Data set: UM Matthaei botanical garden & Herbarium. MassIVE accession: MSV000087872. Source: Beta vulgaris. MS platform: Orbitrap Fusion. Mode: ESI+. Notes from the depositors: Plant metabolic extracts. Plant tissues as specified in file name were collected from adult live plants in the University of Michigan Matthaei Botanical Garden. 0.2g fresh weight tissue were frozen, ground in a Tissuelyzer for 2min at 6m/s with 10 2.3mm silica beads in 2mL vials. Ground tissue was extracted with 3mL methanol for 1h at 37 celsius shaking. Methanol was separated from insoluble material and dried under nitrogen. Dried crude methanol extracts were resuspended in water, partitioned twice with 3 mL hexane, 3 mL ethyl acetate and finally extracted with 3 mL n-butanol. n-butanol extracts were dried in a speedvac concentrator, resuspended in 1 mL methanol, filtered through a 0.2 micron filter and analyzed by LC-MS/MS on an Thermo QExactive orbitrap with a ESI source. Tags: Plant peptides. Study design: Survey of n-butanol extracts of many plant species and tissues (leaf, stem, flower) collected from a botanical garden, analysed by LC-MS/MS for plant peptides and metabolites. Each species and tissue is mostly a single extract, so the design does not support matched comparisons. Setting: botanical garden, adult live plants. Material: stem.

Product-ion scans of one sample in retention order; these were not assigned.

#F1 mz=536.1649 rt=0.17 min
Main peaks [over 10%]: 149.045,167.055,281.051,299.062,344.977,359.028,415.036 | Other peaks [up to 10%]: 73.047,82.931,174.216,223.063,239.095,445.147,503.105

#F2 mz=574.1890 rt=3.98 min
Main peaks [over 10%]: 335.319,412.137,574.189 | Other peaks [up to 10%]: 117.922,335.359,388.745,392.057,424.345,549.319

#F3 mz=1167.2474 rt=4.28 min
Main peaks [over 10%]: 387.039,663.079,681.086,795.121,927.164,1047.201 | Other peaks [up to 10%]: 405.047,411.038,417.052,435.134,441.049,501.070,621.113,705.087,813.142,825.135

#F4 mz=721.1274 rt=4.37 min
Main peaks [over 10%]: 411.038,423.040,429.050,441.046,447.058,453.047,471.058,513.071,531.084,555.081,573.092 | Other peaks [up to 10%]: 58.971,62.051,87.110,100.039,379.834,391.714,525.068

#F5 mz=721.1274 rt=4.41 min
Main peaks [over 10%]: 411.040,423.039,429.048,441.047,447.058,453.048,471.061,513.071,531.079,555.080,573.090 | Other peaks [up to 10%]: 76.091,393.030,417.045,489.069,517.360,525.070,567.079,609.833

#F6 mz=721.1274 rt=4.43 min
Main peaks [over 10%]: 423.039,429.049,447.060,453.050,471.058,513.069,531.079,555.082,573.089 | Other peaks [up to 10%]: 51.961,277.146,393.027,411.040,441.051,511.056,558.519,624.317

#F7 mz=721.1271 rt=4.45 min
Main peaks [over 10%]: 335.238,335.271,411.041,423.038,429.050,447.057,471.059,513.069,531.080,555.081,573.090 | Other peaks [up to 10%]: 67.097,82.094,82.920,207.160,268.049,330.989,401.058,453.049,483.066

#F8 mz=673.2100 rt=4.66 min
Main peaks [over 10%]: 317.084,335.288,335.331,673.208 | Other peaks [up to 10%]: 75.927,81.094,89.061,155.909,347.146

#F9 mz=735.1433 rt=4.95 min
Main peaks [over 10%]: 437.052,443.065,455.064,461.074,467.065,485.074,527.088,545.098,569.096,645.445 | Other peaks [up to 10%]: 65.013,97.905,107.066,112.053,386.138,425.053,535.000,587.107

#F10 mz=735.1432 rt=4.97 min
Main peaks [over 10%]: 335.352,425.053,437.051,443.063,455.064,461.075,467.064,485.077,527.085,545.096,569.096,587.106 | Other peaks [up to 10%]: 63.056,153.923,186.065,335.384,581.103

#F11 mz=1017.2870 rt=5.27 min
Main peaks [over 10%]: 177.054,321.096,335.398,355.081,517.134 | Other peaks [up to 10%]: 145.029,295.061,313.071,335.353,337.070,339.109,457.110,746.477

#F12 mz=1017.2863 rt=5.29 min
Main peaks [over 10%]: 177.055,321.096,355.080,517.132 | Other peaks [up to 10%]: 100.948,122.907,145.028,211.762,295.058,537.743,633.200,729.439

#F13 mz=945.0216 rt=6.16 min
Main peaks [over 10%]: 191.179,203.179,205.195,247.169,393.351,439.357,440.360 | Other peaks [up to 10%]: 189.164,201.164,217.195,235.169,249.185,261.185

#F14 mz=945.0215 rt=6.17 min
Main peaks [over 10%]: 191.179,203.179,205.195,247.169,393.351,439.357,440.360 | Other peaks [up to 10%]: 189.164,201.164,217.195,235.169,249.185,261.185

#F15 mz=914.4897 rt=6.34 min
Main peaks [over 10%]: 248.092,266.102 | Other peaks [up to 10%]: 442.132,608.598,746.350,843.807,914.483

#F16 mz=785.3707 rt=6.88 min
Main peaks [over 10%]: 173.042,184.073,331.063,785.371 | Other peaks [up to 10%]: 477.297

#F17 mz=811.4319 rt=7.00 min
Main peaks [over 10%]: 173.132,175.148,176.151,219.138,220.141,408.297,421.309,422.313,423.324,424.329,425.303,426.309,467.315,468.319 | Other peaks [up to 10%]: 141.017,149.133,174.136,187.148,189.164,231.140,407.296,436.294,585.447,622.320,747.628

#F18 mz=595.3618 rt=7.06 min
Main peaks [over 10%]: 95.086,107.086,109.102,119.086,133.101,147.117,149.132,159.117,163.148,173.132,175.148,177.164,187.148,189.164,199.148,201.164,203.179,213.163,215.179,227.178,239.178,391.335,567.370,577.354,595.370 | Other peaks [up to 10%]: 191.180,389.317,549.358

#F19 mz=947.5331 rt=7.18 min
Main peaks [over 10%]: 141.018,145.049,191.180,192.183,203.180,204.183,205.195,206.198,247.168,248.173,322.085,394.355,439.361,440.361,441.362,442.366,527.095,632.894 | Other peaks [up to 10%]: 189.163,193.187,202.170,210.812,217.194,323.091,335.258,419.182,471.034,492.244

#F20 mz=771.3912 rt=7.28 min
Main peaks [over 10%]: 173.042,184.073,331.063,771.391 | Other peaks [up to 10%]: 185.077,349.074

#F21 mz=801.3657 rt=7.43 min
Main peaks [over 10%]: 184.073,203.016,361.037,801.366 | Other peaks [up to 10%]: 99.006,127.000,185.077,199.021,241.031

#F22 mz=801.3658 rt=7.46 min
Main peaks [over 10%]: 184.073,203.016,361.037,801.366 | Other peaks [up to 10%]: 99.006,185.077,199.022,241.032,370.331,371.332,379.047

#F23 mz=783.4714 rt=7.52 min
Main peaks [over 10%]: 184.073,185.077,440.360 | Other peaks [up to 10%]: 191.179,439.356
